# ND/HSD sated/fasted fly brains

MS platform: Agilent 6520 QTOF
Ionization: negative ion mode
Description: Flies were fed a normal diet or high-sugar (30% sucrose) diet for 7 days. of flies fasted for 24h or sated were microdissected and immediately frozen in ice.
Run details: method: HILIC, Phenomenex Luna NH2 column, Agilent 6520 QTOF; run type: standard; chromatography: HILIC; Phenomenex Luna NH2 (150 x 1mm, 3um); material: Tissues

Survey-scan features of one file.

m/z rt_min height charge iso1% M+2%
257.925 24.63 3.0e3 - - -
254.907 24.63 1.7e3 - - -
380.905 24.65 2.0e3 1 31 -
196.903 24.80 1.6e3 - - -
137.937 24.81 2.0e3 - - -
596.812 24.88 1.6e3 1 40 34
957.969 24.90 1.7e3 - - -
186.975 24.96 1.8e3 - - -
372.866 24.98 1.6e3 - - -
536.807 25.01 3.1e3 - - -
176.931 25.03 1.6e3 - - -
413.857 25.08 1.7e3 - - -
594.776 25.15 2.3e3 - - -
311.903 25.15 2.2e3 - - -
596.809 25.16 1.6e3 - - -
439.875 25.20 2.3e3 - - -
155.947 25.23 6.2e3 - - -
196.907 25.23 1.7e3 - - -
1002.924 25.25 1.6e3 - - -
413.873 25.56 1.7e3 - - -
194.939 25.63 3.2e3 - - -
210.919 25.70 3.7e3 - - -
254.905 25.78 1.6e3 - - -
270.881 25.86 2.7e3 - - -
312.902 26.00 2.9e3 1 33 -
270.882 26.08 2.8e3 - - -
490.801 26.11 1.8e3 - - -
533.812 26.13 2.3e3 - - -
638.783 26.15 2.3e3 - - -
477.840 26.15 1.7e3 - - -
543.943 26.16 4.3e3 1 18 14
565.943 26.16 2.0e3 1 24 -
259.922 26.18 2.0e3 - - -
657.792 26.18 1.7e3 - - -
505.988 26.20 3.2e4 1 13 4
426.022 26.20 1.0e4 1 18 -
518.849 26.20 6.5e3 - - -
291.084 26.20 4.7e3 - - -
527.969 26.20 4.0e3 1 21 -
448.003 26.20 2.1e3 - - -
547.943 26.20 1.9e3 1 24 44
552.818 26.21 3.2e3 - - -
594.776 26.21 2.4e3 - - -
656.792 26.23 2.7e3 - - -
596.813 26.23 1.7e3 - - -
254.907 26.26 1.7e3 - - -
122.034 26.60 2.3e3 - - -
612.785 26.61 1.6e3 1 44 53
270.884 26.68 2.5e3 - - -
270.882 27.05 2.5e3 - - -
210.922 27.10 3.7e3 - - -
225.012 27.11 8.0e3 - - -
274.881 27.11 4.2e3 - - -
517.852 27.13 2.8e3 - - -
337.898 27.15 9.4e3 - - -
398.863 27.15 6.2e3 - - -
257.925 27.15 2.8e3 - - -
194.939 27.15 2.7e3 - - -
232.925 27.16 2.6e4 - - -
310.902 27.16 9.3e3 1 25 34
397.865 27.16 8.4e3 - - -
475.842 27.16 7.7e3 - - -
395.868 27.16 7.0e3 - - -
412.825 27.16 5.3e3 - - -
440.872 27.16 5.1e3 1 37 -
439.876 27.16 2.6e3 - - -
577.820 27.16 2.5e3 - - -
416.876 27.16 2.0e3 - - -
380.906 27.16 1.9e3 1 37 -
260.920 27.16 1.6e3 - - -
370.868 27.18 6.0e3 1 28 -
520.848 27.18 1.8e3 - - -
292.892 27.20 2.0e4 1 24 18
338.897 27.20 6.7e3 1 18 10
318.888 27.20 2.5e3 - - -
354.856 27.20 1.6e3 1 25 -
353.858 27.20 1.6e3 - - -
336.899 27.21 3.7e4 - - -
396.865 27.21 2.7e4 - - -
474.842 27.21 2.1e4 - - -
335.902 27.21 8.7e3 - - -
473.845 27.21 5.3e3 - - -
314.026 27.21 5.0e3 2 31 -
233.924 27.21 4.6e3 - - -
234.924 27.21 4.0e3 - - -
500.839 27.21 3.3e3 - - -
455.836 27.21 2.3e3 - - -
235.182 27.21 2.0e3 - - -
413.854 27.21 1.9e3 - - -
416.873 27.21 1.7e3 - - -
442.017 27.21 1.6e3 - - -
414.874 27.23 7.1e3 - - -
430.835 27.23 2.8e3 - - -
352.858 27.25 5.5e3 - - -
519.849 27.25 2.5e3 - - -
456.832 27.28 7.6e3 - - -
415.874 27.28 2.3e3 - - -
521.983 27.28 1.7e3 - - -
372.867 27.28 1.5e3 1 38 -
293.891 27.30 3.7e3 - - -
